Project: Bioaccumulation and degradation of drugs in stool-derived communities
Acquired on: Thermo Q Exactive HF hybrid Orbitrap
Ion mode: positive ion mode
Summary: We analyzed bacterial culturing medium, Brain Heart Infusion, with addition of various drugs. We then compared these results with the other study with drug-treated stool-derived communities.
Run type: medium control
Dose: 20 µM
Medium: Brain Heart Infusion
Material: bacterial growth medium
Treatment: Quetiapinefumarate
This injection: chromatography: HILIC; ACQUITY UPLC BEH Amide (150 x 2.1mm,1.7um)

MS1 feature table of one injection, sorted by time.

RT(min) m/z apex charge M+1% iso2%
0.84 197.1108 2.4e6 - - -
0.84 340.0593 8.5e5 - - -
0.84 280.0375 6.5e5 - - -
0.84 337.1398 4.3e5 - - -
0.84 100.1124 3.9e5 - - -
0.84 288.1920 3.6e5 - - -
0.84 159.9692 1.9e6 - - -
0.84 294.0537 5.6e5 - - -
0.84 128.1072 3.7e5 - - -
0.85 285.0166 1.3e6 - - -
0.85 97.9691 1.2e6 - - -
0.85 466.1401 1.1e6 - - -
0.85 509.1805 8.8e5 - - -
0.85 105.0701 7.9e5 - - -
0.85 144.0810 3.4e5 - - -
0.86 253.0795 4.2e6 1 22 -
0.86 96.2929 4.0e6 - - -
0.86 96.2949 3.0e6 - - -
0.86 484.0982 1.9e6 - - -
0.86 406.1559 1.7e6 - - -
0.86 398.0216 1.0e6 - - -
0.86 96.5439 5.3e5 - - -
0.86 227.0648 3.7e5 - - -
0.86 192.5907 3.6e6 2 31 -
0.86 427.1839 1.6e6 - - -
0.86 326.0431 1.2e6 - - -
0.86 385.3108 1.0e6 - - -
0.86 212.1111 8.8e5 - - -
0.86 96.5412 7.6e5 - - -
0.86 96.5429 6.4e5 - - -
0.87 161.5723 3.0e6 - - -
0.87 98.5124 2.8e6 - - -
0.87 210.0389 2.6e6 - - -
0.87 382.0736 1.3e6 - - -
0.87 279.0950 8.9e5 - - -
0.87 209.0311 7.6e5 - - -
0.87 221.1075 4.6e5 - - -
0.88 386.2914 1.3e6 - - -
0.88 369.0849 3.6e5 - - -
0.88 384.3041 1.9e6 - - -
0.88 99.0556 1.4e6 - - -
0.88 328.0589 1.3e6 - - -
0.88 481.1379 5.8e5 - - -
0.89 323.0797 1.6e6 - - -
0.89 524.1808 1.5e6 - - -
0.89 177.1387 9.6e5 - - -
0.89 274.1186 8.3e5 - - -
0.89 141.1023 6.4e5 - - -
0.89 339.0837 4.9e5 - - -
0.89 127.0504 4.9e5 - - -
0.90 455.2623 8.4e5 - - -
0.90 539.2399 5.9e5 - - -
0.90 113.1076 5.6e5 - - -
0.90 243.1487 4.6e6 - - -
0.90 138.9954 2.2e6 - - -
0.90 470.2610 1.8e6 1 24 -
0.90 484.2079 1.6e6 - - -
0.90 111.0205 7.5e5 - - -
0.90 117.0060 4.3e5 - - -
0.90 491.2593 4.2e5 - - -
0.90 539.1793 3.9e5 - - -
0.91 183.0952 3.6e6 - - -
0.91 338.0802 3.2e6 - - -
0.91 170.0812 1.6e6 - - -
0.91 233.1034 6.8e5 - - -
0.91 226.0122 3.5e5 - - -
0.92 213.1234 4.6e6 1 13 -
0.92 261.1270 3.7e6 1 11 -
0.92 114.0552 2.9e6 - - -
0.92 116.0708 2.4e6 - - -
0.92 238.1339 1.8e6 - - -
0.92 131.0817 1.6e6 - - -
0.92 249.1347 9.4e5 - - -
0.92 379.1061 8.0e5 - - -
0.92 223.1805 5.9e5 - - -
0.92 337.0958 4.4e5 - - -
0.92 178.1226 3.9e5 - - -
0.92 153.1023 3.5e5 - - -
0.92 105.0702 9.4e5 - - -
0.92 245.0932 8.5e5 - - -
0.92 216.0768 5.2e5 - - -
0.92 284.1007 4.0e5 - - -
0.92 177.1023 3.5e5 - - -
0.93 61.0402 4.4e6 - - -
0.93 294.1184 2.6e6 1 13 -
0.93 282.1197 2.2e6 - - -
0.93 210.1142 9.6e5 - - -
0.93 201.9911 9.5e5 - - -
0.93 238.1186 8.5e5 - - -
0.93 328.1770 6.5e5 - - -
0.93 538.1959 5.8e5 - - -
0.93 266.0516 4.8e5 - - -
0.93 383.1010 4.4e5 - - -
0.93 164.0706 4.4e5 - - -
0.94 204.0867 3.4e6 1 12 -
0.94 259.1653 1.0e6 - - -
0.94 163.0866 8.8e5 - - -
0.94 342.0751 7.0e5 - - -
0.94 215.0698 6.9e5 - - -
0.94 168.0656 6.6e5 - - -
0.94 485.2760 6.0e5 - - -
0.94 144.0809 5.3e5 - - -
0.94 110.5220 4.1e5 - - -
0.94 141.0659 3.4e5 - - -
0.94 200.0918 1.1e6 - - -
0.94 516.1648 6.5e5 - - -
0.94 192.0879 6.0e5 - - -
0.94 271.1654 5.9e5 - - -
0.95 182.0812 2.4e6 - - -
0.95 315.0634 1.3e6 - - -
0.95 202.1074 7.7e5 - - -
0.96 204.1231 3.5e6 - - -
0.96 118.0653 1.9e6 - - -
0.96 515.1797 8.9e5 - - -
0.96 493.1486 7.0e5 - - -
0.96 400.0804 4.4e5 - - -
0.96 501.1641 3.7e5 - - -
0.96 274.0118 3.6e5 - - -
0.96 221.1150 3.6e5 - - -
0.96 89.0423 3.5e5 - - -
0.96 226.0685 1.9e6 - - -
0.96 340.1477 1.2e6 1 24 -
0.96 265.0005 1.1e6 - - -
0.96 258.0739 5.5e5 - - -
0.96 175.1230 5.5e5 - - -
0.97 280.1060 1.5e6 - - -
0.97 129.0660 8.0e5 - - -
0.97 283.1086 6.7e5 - - -
0.97 306.0272 5.6e5 - - -
0.97 369.1660 4.6e5 - - -
0.98 158.1177 1.1e6 - - -
0.98 144.1020 6.8e5 - - -
0.98 173.0921 6.0e5 - - -
0.98 146.0812 4.4e5 - - -
0.98 102.0553 4.1e5 - - -
0.98 267.0007 3.8e5 - - -
0.98 198.1319 3.6e5 - - -
0.99 213.9797 4.0e6 - - -
0.99 384.3109 3.1e6 1 26 -
0.99 190.1074 2.2e6 - - -
0.99 154.9903 2.0e6 - - -
0.99 384.0294 1.9e6 - - -
0.99 209.1649 1.8e6 - - -
0.99 300.1921 1.7e6 - - -
0.99 384.0443 1.5e6 - - -
0.99 505.2742 1.0e6 - - -
0.99 103.1314 7.7e5 - - -
0.99 371.0541 7.6e5 - - -
0.99 483.2930 7.5e5 - - -
0.99 193.0923 7.3e5 - - -
0.99 233.0590 6.8e5 - - -
0.99 151.0424 6.8e5 - - -
0.99 223.1441 6.2e5 - - -
0.99 133.0318 5.7e5 - - -
0.99 273.0169 5.6e5 - - -
0.99 253.0111 5.4e5 - - -
0.99 373.2448 5.2e5 - - -
0.99 385.2150 4.9e5 - - -
0.99 205.1264 4.3e5 - - -
0.99 270.0947 4.3e5 - - -
0.99 87.0445 3.8e5 - - -
0.99 113.9639 2.2e6 - - -
0.99 398.0648 1.5e6 1 31 -
0.99 414.0953 1.5e6 - - -
0.99 157.0972 1.3e6 - - -
0.99 85.0400 1.2e6 - - -
0.99 205.0643 9.6e5 - - -
0.99 249.1235 8.2e5 - - -
0.99 345.0378 7.4e5 - - -
0.99 60.5369 7.2e5 - - -
0.99 455.1224 6.3e5 - - -
0.99 128.0708 6.2e5 - - -
0.99 265.1177 5.3e5 - - -
0.99 200.1394 5.2e5 - - -
0.99 378.2020 4.0e5 - - -
0.99 291.1342 4.0e5 - - -
0.99 87.1002 3.8e5 - - -
0.99 249.1447 3.5e5 - - -
0.99 81.0452 3.5e5 - - -
1.00 356.2179 3.7e6 1 19 -
1.00 129.1024 2.4e6 - - -
1.00 298.1162 1.3e6 1 18 -
1.00 231.9903 9.0e5 - - -
1.00 413.1112 7.4e5 - - -
1.00 164.0741 5.5e5 - - -
1.00 60.5378 5.3e5 - - -
1.00 100.0396 4.5e5 - - -
1.01 433.2418 2.7e6 1 19 -
1.01 357.0379 2.0e6 - - -
1.01 456.3183 1.3e6 - - -
1.01 224.1182 1.1e6 - - -
1.01 386.0647 9.6e5 - - -
1.01 144.0656 7.5e5 - - -
1.01 291.9936 7.1e5 - - -
1.01 174.0761 7.0e5 - - -
1.01 313.1435 6.1e5 - - -
1.01 228.1235 5.9e5 - - -
1.01 470.1703 5.7e5 - - -
1.01 375.2602 5.2e5 - - -
1.01 250.9671 4.6e5 - - -
